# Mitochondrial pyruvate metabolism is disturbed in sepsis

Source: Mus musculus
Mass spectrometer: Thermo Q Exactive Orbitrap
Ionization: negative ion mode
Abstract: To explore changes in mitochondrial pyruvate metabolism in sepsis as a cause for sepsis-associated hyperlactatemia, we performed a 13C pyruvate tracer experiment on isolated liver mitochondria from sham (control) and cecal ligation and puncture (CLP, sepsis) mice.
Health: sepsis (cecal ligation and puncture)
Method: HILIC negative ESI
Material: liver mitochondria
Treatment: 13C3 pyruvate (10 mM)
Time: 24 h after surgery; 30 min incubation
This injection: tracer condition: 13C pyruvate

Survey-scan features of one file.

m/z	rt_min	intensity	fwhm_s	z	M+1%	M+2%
270.170	24.22	3.6e6	35	1	15	-
521.322	24.23	1.6e6	17	1	31	-
497.358	24.23	1.1e6	14	-	-	-
580.432	24.24	5.1e5	18	-	-	-
469.290	24.26	1.0e7	11	1	27	3
467.311	24.26	1.4e6	16	1	34	-
491.272	24.26	8.2e5	12	-	-	-
455.311	24.27	1.3e6	19	1	31	-
553.312	24.27	5.2e5	17	-	-	-
476.281	24.28	2.0e6	15	-	-	-
388.195	24.28	6.8e5	22	-	-	-
436.217	24.29	7.1e6	15	-	-	-
493.327	24.29	7.0e5	18	-	-	-
438.214	24.29	5.2e5	12	-	-	-
116.928	24.30	1.1e7	304	-	-	-
100.933	24.30	1.1e7	413	-	-	-
227.141	24.30	3.4e6	16	-	-	-
126.128	24.30	1.9e6	15	-	-	-
297.180	24.30	1.6e6	18	-	-	-
229.151	24.30	7.2e5	14	-	-	-
453.312	24.30	7.0e5	13	-	-	-
227.153	24.30	5.7e5	17	-	-	-
475.278	24.30	7.3e6	14	-	-	-
128.108	24.30	4.2e6	18	-	-	-
326.159	24.30	8.3e5	54	-	-	-
322.130	24.31	1.3e6	25	-	-	-
541.348	24.31	1.0e6	34	-	-	-
199.133	24.31	9.9e5	22	-	-	-
326.068	24.32	2.0e6	14	-	-	-
523.338	24.32	1.3e6	37	1	35	-
437.221	24.32	1.2e6	14	1	18	-
497.322	24.32	6.4e5	25	-	-	-
308.146	24.34	4.1e6	22	1	16	-
182.154	24.34	2.7e6	17	-	-	-
113.024	24.34	1.9e6	6	-	-	-
284.149	24.34	1.8e6	38	1	19	-
324.119	24.34	1.1e6	19	-	-	-
495.342	24.34	6.9e5	22	-	-	-
226.137	24.35	2.3e6	14	-	-	-
652.489	24.35	1.0e6	17	1	43	-
508.338	24.35	9.1e5	21	-	-	-
226.131	24.35	9.0e5	11	-	-	-
311.120	24.35	6.3e5	17	-	-	-
249.031	24.35	6.0e5	11	-	-	-
226.139	24.36	5.6e6	11	-	-	-
406.206	24.36	7.8e5	18	-	-	-
74.033	24.37	2.9e6	15	-	-	-
262.120	24.37	1.2e6	19	-	-	-
456.304	24.37	5.1e5	13	-	-	-
539.333	24.40	1.2e6	26	-	-	-
507.343	24.42	1.1e6	25	1	24	-
526.357	24.43	6.1e5	31	-	-	-
284.102	24.43	5.3e5	34	-	-	-
101.024	24.44	9.7e6	392	-	-	-
512.333	24.45	1.6e6	14	1	32	-
437.221	24.46	6.2e5	8	-	-	-
258.133	24.47	8.2e6	16	1	14	-
226.151	24.47	2.4e6	16	-	-	-
285.180	24.50	1.2e6	30	-	-	-
301.175	24.50	5.8e5	19	-	-	-
200.129	24.51	3.7e6	17	1	12	-
481.327	24.53	4.9e5	14	-	-	-
525.353	24.57	1.9e6	33	-	-	-
574.385	24.59	7.2e5	13	1	36	-
327.190	24.62	6.3e5	31	-	-	-
251.175	24.64	5.7e5	19	-	-	-
142.123	24.65	5.0e6	16	-	-	-
258.170	24.66	2.2e6	29	-	-	-
509.359	24.66	1.1e6	15	1	33	-
512.341	24.66	8.1e5	30	-	-	-
385.268	24.66	6.7e5	26	-	-	-
301.248	24.66	6.7e5	24	-	-	-
338.268	24.66	6.4e5	22	-	-	-
566.453	24.67	2.3e6	20	1	38	-
312.125	24.67	1.3e6	13	-	-	-
370.257	24.67	5.4e5	22	-	-	-
234.113	24.67	5.4e5	17	-	-	-
292.154	24.70	8.9e5	22	-	-	-
310.164	24.71	3.3e6	29	1	17	-
330.190	24.71	6.5e5	54	-	-	-
511.338	24.71	2.8e6	37	-	-	-
345.208	24.71	9.3e5	23	-	-	-
197.118	24.73	1.8e6	26	1	12	-
167.071	24.73	7.5e5	22	-	-	-
243.178	24.74	9.7e5	21	-	-	-
241.126	24.75	5.1e5	22	-	-	-
306.180	24.76	6.5e5	15	-	-	-
242.175	24.77	6.8e6	24	-	-	-
344.205	24.77	5.1e6	22	-	-	-
343.258	24.77	3.8e6	18	1	20	-
340.302	24.77	8.8e5	33	-	-	-
399.321	24.78	1.2e7	33	1	25	3
227.128	24.78	1.1e7	14	1	14	-
240.123	24.78	3.6e6	25	-	-	-
266.138	24.78	1.9e6	32	-	-	-
370.185	24.78	1.5e6	18	1	20	-
289.164	24.78	1.0e6	24	-	-	-
320.161	24.78	1.0e6	22	-	-	-
372.200	24.78	5.5e5	57	-	-	-
345.273	24.78	5.5e5	38	-	-	-
166.123	24.78	5.3e5	14	-	-	-
285.253	24.80	5.4e5	37	-	-	-
184.134	24.81	3.4e6	15	1	10	-
213.149	24.81	9.2e5	18	-	-	-
226.139	24.81	5.8e5	6	-	-	-
157.106	24.83	8.2e6	24	-	-	-
267.206	24.83	6.7e5	23	-	-	-
283.237	24.84	1.3e6	20	-	-	-
340.138	24.84	8.8e5	14	-	-	-
324.143	24.84	8.4e5	14	-	-	-
302.195	24.85	2.1e6	74	1	19	-
328.174	24.86	9.6e5	121	-	-	-
315.227	24.86	6.9e5	40	-	-	-
340.174	24.87	6.6e5	60	-	-	-
339.299	24.88	4.2e6	31	-	-	-
243.170	24.88	4.0e6	16	-	-	-
238.107	24.88	3.3e6	14	1	13	-
312.199	24.88	2.9e6	14	-	-	-
138.092	24.88	7.6e5	16	-	-	-
313.183	24.88	7.6e5	55	-	-	-
225.160	24.88	6.2e5	23	-	-	-
411.121	24.88	6.1e5	14	-	-	-
312.180	24.91	3.8e6	64	-	-	-
255.207	24.91	6.0e5	24	-	-	-
296.148	24.93	1.5e6	24	-	-	-
220.097	24.93	5.0e5	29	-	-	-
341.206	24.96	7.0e5	46	-	-	-
228.159	24.99	1.3e7	32	1	12	-
375.276	24.99	1.0e6	29	-	-	-
147.030	24.99	7.8e5	118	-	-	-
306.133	24.99	6.0e5	13	-	-	-
186.077	25.00	8.6e5	28	-	-	-
329.206	25.02	9.9e5	20	-	-	-
268.154	25.03	4.1e6	28	-	-	-
509.359	25.04	1.8e6	17	-	-	-
253.167	25.04	5.6e5	16	-	-	-
318.182	25.05	9.1e5	25	-	-	-
347.231	25.08	1.6e6	18	-	-	-
209.118	25.08	6.8e5	35	-	-	-
269.157	25.08	6.3e5	24	-	-	-
143.107	25.09	6.0e6	21	-	-	-
254.175	25.09	4.4e6	21	-	-	-
73.029	25.09	4.3e6	69	-	-	-
211.153	25.09	2.2e6	43	-	-	-
252.196	25.09	1.5e6	35	-	-	-
128.071	25.09	6.6e5	64	-	-	-
277.191	25.09	5.1e5	17	-	-	-
153.092	25.11	6.6e5	30	-	-	-
257.158	25.12	2.8e6	16	-	-	-
354.190	25.12	2.7e6	13	1	21	-
413.264	25.12	6.2e5	22	-	-	-
321.180	25.12	5.8e5	13	-	-	-
255.178	25.13	6.9e5	21	-	-	-
236.092	25.15	5.6e5	12	-	-	-
144.111	25.16	5.4e5	21	-	-	-
510.362	25.16	5.1e5	21	-	-	-
367.294	25.16	7.3e5	30	-	-	-
352.156	25.16	6.7e5	146	-	-	-
225.149	25.16	5.1e5	23	-	-	-
522.354	25.16	4.9e5	17	-	-	-
296.204	25.20	8.4e5	20	-	-	-
303.227	25.24	1.0e6	16	-	-	-
222.113	25.25	1.4e6	28	-	-	-
209.105	25.25	1.3e6	18	-	-	-
239.176	25.25	5.3e5	20	-	-	-
295.201	25.28	4.4e6	22	-	-	-
284.185	25.28	2.6e6	36	1	16	-
284.149	25.28	2.5e6	13	1	16	-
357.237	25.28	1.7e6	26	-	-	-
351.263	25.28	5.7e5	25	-	-	-
296.185	25.29	9.4e6	27	1	18	-
241.191	25.29	1.0e6	16	-	-	-
625.442	25.29	7.8e5	9	1	41	-
348.192	25.29	6.9e5	12	-	-	-
280.154	25.30	9.3e5	76	-	-	-
355.294	25.30	5.2e5	35	-	-	-
355.258	25.31	1.4e6	26	1	22	-
539.369	25.31	1.2e6	14	1	36	-
297.216	25.32	1.9e6	32	-	-	-
303.191	25.34	2.7e6	21	1	15	-
425.336	25.38	6.4e6	20	1	25	-
312.126	25.38	1.3e6	12	-	-	-
301.211	25.38	1.0e6	18	-	-	-
154.123	25.38	9.4e5	14	-	-	-
553.385	25.40	1.3e6	11	1	31	-
257.186	25.41	3.4e6	21	-	-	-
98.061	25.42	4.1e6	37	-	-	-
171.150	25.42	1.7e6	17	-	-	-
481.327	25.42	1.0e6	11	-	-	-
209.154	25.42	7.2e5	12	-	-	-
236.201	25.42	7.0e5	13	-	-	-
272.149	25.42	6.5e5	16	-	-	-
498.353	25.43	7.6e5	12	1	31	-
184.170	25.44	1.5e6	15	-	-	-
467.311	25.44	9.5e5	13	-	-	-
580.469	25.44	5.1e5	13	-	-	-
317.206	25.45	1.5e6	21	-	-	-
413.300	25.45	9.4e5	21	-	-	-
233.117	25.46	2.1e6	18	1	17	-
253.143	25.46	2.1e6	12	-	-	-
258.189	25.46	5.3e5	17	-	-	-
264.243	25.47	5.0e5	28	-	-	-
523.374	25.48	1.2e6	13	1	30	-
343.258	25.49	5.0e6	21	-	-	-
525.390	25.49	1.7e6	10	1	30	-
371.253	25.49	1.3e6	24	-	-	-
325.211	25.49	1.1e6	38	-	-	-
342.190	25.49	7.8e5	47	-	-	-
172.957	25.53	5.0e5	62	-	-	-
344.242	25.54	1.0e7	24	1	20	-
283.237	25.54	2.0e6	48	-	-	-
511.374	25.54	1.1e6	21	1	33	-
260.164	25.54	6.0e5	17	-	-	-
284.221	25.55	1.1e7	21	1	16	-
142.123	25.55	5.7e6	26	-	-	-
198.149	25.55	2.8e6	29	-	-	-
350.231	25.55	8.7e5	13	-	-	-
320.198	25.60	8.6e5	23	-	-	-
343.302	25.61	1.4e6	16	-	-	-
337.284	25.62	2.1e6	43	-	-	-
339.226	25.62	1.7e6	33	1	18	-
397.305	25.63	1.2e6	62	-	-	-
342.299	25.65	6.9e6	16	-	-	-
252.159	25.69	1.8e6	71	-	-	-
282.169	25.70	2.6e6	59	1	18	-
329.287	25.70	9.2e5	18	-	-	-
201.149	25.71	1.2e6	13	-	-	-
298.273	25.71	1.2e6	29	-	-	-
193.123	25.71	5.5e5	20	-	-	-
196.170	25.73	5.9e5	17	-	-	-
379.222	25.73	4.9e5	29	-	-	-
328.283	25.75	4.5e6	18	-	-	-
227.128	25.75	1.6e6	13	-	-	-
183.139	25.75	1.3e6	39	-	-	-
324.179	25.75	6.7e5	79	-	-	-
214.144	25.76	2.2e6	43	-	-	-
226.180	25.76	1.5e6	39	1	16	-
318.226	25.76	9.9e5	59	-	-	-
286.201	25.78	1.7e6	27	-	-	-
338.195	25.78	8.7e5	31	-	-	-
337.211	25.79	8.4e5	14	-	-	-
243.178	25.81	2.0e6	18	-	-	-
327.227	25.81	1.8e6	41	-	-	-
363.226	25.81	6.9e5	17	-	-	-
242.175	25.84	1.3e7	19	-	-	-
283.209	25.84	3.7e6	32	1	7	-
196.134	25.84	2.1e6	32	-	-	-
359.252	25.84	1.3e6	39	1	24	-
357.310	25.84	6.5e5	43	-	-	-
262.143	25.84	5.3e5	15	-	-	-
220.133	25.84	4.9e5	28	-	-	-
308.185	25.85	1.4e6	27	1	19	-
243.159	25.86	9.9e5	12	-	-	-
100.077	25.87	9.8e5	66	-	-	-
310.200	25.87	8.0e6	15	1	17	-
102.056	25.87	2.1e6	21	-	-	-
223.133	25.87	7.6e5	22	-	-	-
264.196	25.88	2.5e6	55	-	-	-
445.185	25.88	6.4e5	14	-	-	-
329.242	25.89	1.9e6	18	-	-	-
239.128	25.90	5.9e5	17	-	-	-
335.208	25.90	5.2e5	17	-	-	-
325.200	25.92	5.6e5	20	-	-	-
225.024	25.94	5.7e5	16	-	-	-
176.909	25.95	8.5e5	93	-	-	-
411.321	25.95	7.3e5	61	-	-	-
291.170	25.95	7.3e5	17	-	-	-
223.028	25.96	5.5e6	16	-	-	-
240.058	25.96	2.9e6	14	-	-	-
162.893	25.96	5.6e5	95	-	-	-
253.082	25.97	4.2e6	12	-	-	-
241.056	25.97	1.9e6	16	-	-	-
186.149	25.97	1.7e6	31	-	-	-
192.139	25.97	8.6e5	32	-	-	-
368.206	25.98	5.0e5	79	-	-	-
415.316	25.99	6.0e5	85	-	-	-
292.190	26.00	1.7e6	14	1	21	-
316.211	26.00	1.2e6	24	-	-	-
170.910	26.01	5.7e5	71	-	-	-
334.248	26.02	3.5e6	16	-	-	-
224.027	26.02	7.9e5	16	-	-	-
484.374	26.02	5.0e5	17	-	-	-
254.085	26.03	4.9e5	12	-	-	-
267.206	26.04	7.2e5	41	-	-	-
174.908	26.04	5.6e5	101	-	-	-
335.251	26.06	6.3e5	17	-	-	-
383.289	26.07	6.0e5	36	-	-	-
335.232	26.07	5.9e5	48	-	-	-
327.263	26.07	5.0e5	24	-	-	-
322.200	26.08	7.5e5	23	-	-	-
173.909	26.08	5.2e5	94	-	-	-
354.226	26.11	7.7e6	20	-	-	-
283.102	26.11	2.3e6	121	-	-	-
207.138	26.11	7.7e5	13	-	-	-
237.136	26.11	5.6e5	28	-	-	-
187.133	26.14	7.8e5	14	-	-	-
385.305	26.15	3.4e6	34	1	22	-
355.229	26.16	1.6e6	18	-	-	-
211.133	26.17	8.3e6	16	1	13	-
167.144	26.17	5.5e5	14	-	-	-
239.066	26.20	5.9e5	12	-	-	-
365.242	26.22	2.0e6	25	1	19	-
368.315	26.22	5.9e5	16	-	-	-
194.154	26.23	8.5e5	22	-	-	-
320.198	26.23	7.2e5	54	-	-	-
383.253	26.24	4.9e6	21	-	-	-
279.206	26.24	1.5e6	26	1	19	-
395.253	26.24	1.1e6	16	1	25	-
296.131	26.25	5.2e5	23	-	-	-
236.104	26.26	1.1e6	12	-	-	-
293.174	26.27	1.5e7	13	1	19	-
155.108	26.27	1.7e6	21	-	-	-
416.020	26.27	1.5e6	15	-	-	-
384.256	26.28	1.1e6	20	-	-	-
221.154	26.28	9.1e5	13	-	-	-
264.159	26.29	5.9e5	49	-	-	-
315.190	26.30	6.7e5	21	-	-	-
224.128	26.31	3.4e6	25	-	-	-
323.232	26.31	3.0e6	21	1	19	-
140.108	26.31	2.4e6	22	-	-	-
326.195	26.31	2.2e6	134	-	-	-
267.214	26.31	7.3e5	18	-	-	-
547.327	26.31	7.3e5	18	1	34	-
326.231	26.32	8.2e6	20	1	19	-
250.180	26.32	1.1e6	43	-	-	-
183.186	26.34	1.5e6	14	-	-	-
309.169	26.35	1.3e6	13	-	-	-
351.226	26.36	5.2e5	81	-	-	-
236.128	26.40	3.8e6	21	-	-	-
227.176	26.40	1.6e6	16	-	-	-
239.164	26.40	6.5e5	27	-	-	-
296.221	26.42	5.8e5	28	-	-	-
191.107	26.43	8.9e5	16	-	-	-
237.132	26.43	5.3e5	24	-	-	-
239.128	26.44	3.7e6	9	-	-	-
250.144	26.44	1.1e6	55	-	-	-
363.226	26.46	1.1e6	18	-	-	-
325.247	26.46	5.5e5	23	-	-	-
259.180	26.47	5.0e5	22	-	-	-
311.232	26.48	1.5e6	26	-	-	-
313.248	26.48	6.9e5	25	-	-	-
381.237	26.48	6.6e5	59	-	-	-
388.316	26.48	6.1e5	10	-	-	-
240.131	26.48	5.6e5	13	-	-	-
343.258	26.49	6.1e6	26	1	20	-
113.022	26.49	2.6e6	41	-	-	-
299.232	26.49	1.7e6	20	-	-	-
167.107	26.49	5.1e5	25	-	-	-
371.253	26.50	6.6e6	17	1	22	-
368.151	26.50	1.1e6	37	-	-	-
314.232	26.50	7.7e5	49	-	-	-
240.196	26.50	6.0e5	19	-	-	-
407.253	26.50	5.8e5	17	-	-	-
100.933	26.51	1.4e7	63	-	-	-
340.210	26.51	6.0e6	67	1	20	-
216.160	26.51	1.6e6	12	-	-	-
413.336	26.51	1.1e6	37	-	-	-
195.138	26.51	9.6e5	13	-	-	-
384.237	26.51	8.6e5	16	-	-	-
99.006	26.51	7.7e5	30	-	-	-
254.211	26.51	5.8e5	18	-	-	-
396.310	26.51	5.2e5	8	-	-	-
370.167	26.51	5.1e5	11	-	-	-
427.280	26.52	4.4e6	17	1	24	-
143.021	26.52	6.6e5	22	-	-	-
453.368	26.52	5.9e5	36	-	-	-
413.264	26.52	5.0e5	43	-	-	-
306.169	26.53	2.1e6	17	-	-	-
308.146	26.53	1.6e6	30	-	-	-
181.009	26.53	1.3e6	25	-	-	-
379.331	26.53	7.9e5	10	-	-	-
238.217	26.53	6.5e5	11	-	-	-
199.145	26.54	6.8e6	15	-	-	-
269.186	26.54	5.5e6	15	1	15	-
263.011	26.54	2.2e6	13	-	-	-
509.359	26.54	2.1e6	22	1	35	-
238.180	26.54	8.5e5	37	-	-	-
253.167	26.54	7.8e5	16	-	-	-
185.043	26.54	7.3e5	32	-	-	-
496.338	26.54	4.9e5	18	-	-	-
223.019	26.55	9.9e6	19	1	6	-
127.001	26.55	4.8e6	33	-	-	-
318.182	26.55	3.5e6	23	1	19	32
169.048	26.55	2.5e6	27	-	-	-
345.013	26.55	1.2e6	9	-	-	-
209.004	26.55	9.8e5	18	-	-	-
329.206	26.55	8.2e5	20	-	-	-
251.050	26.55	6.8e5	18	-	-	-
246.980	26.55	6.4e5	8	-	-	-
366.226	26.55	6.2e5	161	-	-	-
319.213	26.55	5.1e5	22	-	-	-
305.021	26.56	4.8e6	11	1	8	-
328.211	26.56	4.3e6	30	1	20	-
370.221	26.56	1.1e6	35	-	-	-
234.149	26.56	7.3e5	32	-	-	-
236.165	26.56	8.9e5	26	-	-	-
277.027	26.56	5.7e5	13	-	-	-
321.253	26.56	5.1e5	19	-	-	-
387.024	26.57	1.2e6	10	-	-	-
380.253	26.57	8.9e5	16	-	-	-
